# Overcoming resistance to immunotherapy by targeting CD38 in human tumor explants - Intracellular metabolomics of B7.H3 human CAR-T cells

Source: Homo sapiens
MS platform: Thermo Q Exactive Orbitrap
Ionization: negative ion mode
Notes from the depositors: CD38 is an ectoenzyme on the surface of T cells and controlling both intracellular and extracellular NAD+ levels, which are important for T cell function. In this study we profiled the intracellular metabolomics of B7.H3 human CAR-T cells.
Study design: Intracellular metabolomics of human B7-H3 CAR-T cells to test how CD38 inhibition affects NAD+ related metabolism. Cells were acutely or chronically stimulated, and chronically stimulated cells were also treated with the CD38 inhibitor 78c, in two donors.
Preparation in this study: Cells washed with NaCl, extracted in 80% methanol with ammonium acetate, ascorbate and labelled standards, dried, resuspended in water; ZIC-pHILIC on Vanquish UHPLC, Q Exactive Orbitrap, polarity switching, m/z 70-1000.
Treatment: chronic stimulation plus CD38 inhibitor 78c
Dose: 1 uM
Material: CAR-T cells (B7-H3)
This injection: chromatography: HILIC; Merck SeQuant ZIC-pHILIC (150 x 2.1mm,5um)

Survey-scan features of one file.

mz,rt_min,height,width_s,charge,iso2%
411.078,9.34,2.6e5,17,-,-
343.076,9.34,1.8e5,7,-,-
211.001,9.34,1.7e5,17,-,-
394.062,9.34,1.7e5,22,-,-
218.066,9.34,1.6e5,12,-,-
99.008,9.36,1.1e6,8,-,-
325.041,9.36,2.8e5,14,-,-
231.062,9.36,2.8e5,17,-,-
125.006,9.36,2.5e5,9,-,-
254.015,9.36,1.9e5,7,-,-
404.013,9.36,1.7e5,13,-,-
125.900,9.36,1.7e5,13,-,-
418.000,9.38,1.7e5,7,-,-
347.042,9.40,1.3e6,10,-,-
271.003,9.40,1.2e6,10,-,-
349.058,9.40,1.0e6,14,1,-
113.024,9.40,8.1e5,16,-,-
365.036,9.40,6.1e5,15,-,-
321.013,9.40,5.9e5,9,-,-
391.051,9.40,5.7e5,13,1,59
437.019,9.40,5.2e5,9,-,-
112.988,9.40,5.1e5,6,-,-
333.027,9.40,4.4e5,14,-,-
350.049,9.40,3.3e5,14,-,-
346.046,9.40,3.2e5,10,-,-
429.048,9.40,2.1e5,12,-,-
355.979,9.40,2.1e5,20,-,-
277.990,9.40,1.8e5,12,-,-
266.087,9.40,1.6e5,15,-,-
341.109,9.40,1.6e5,10,-,-
201.021,9.42,1.5e6,10,1,-
339.057,9.42,1.5e6,20,1,-
322.021,9.42,1.4e6,12,1,-
374.041,9.42,1.4e6,10,-,-
222.043,9.42,1.0e6,10,-,-
278.002,9.42,1.0e6,15,-,-
356.975,9.42,8.0e5,23,-,-
189.003,9.42,6.4e5,23,-,-
349.041,9.42,5.2e5,27,-,-
319.047,9.42,4.8e5,10,-,-
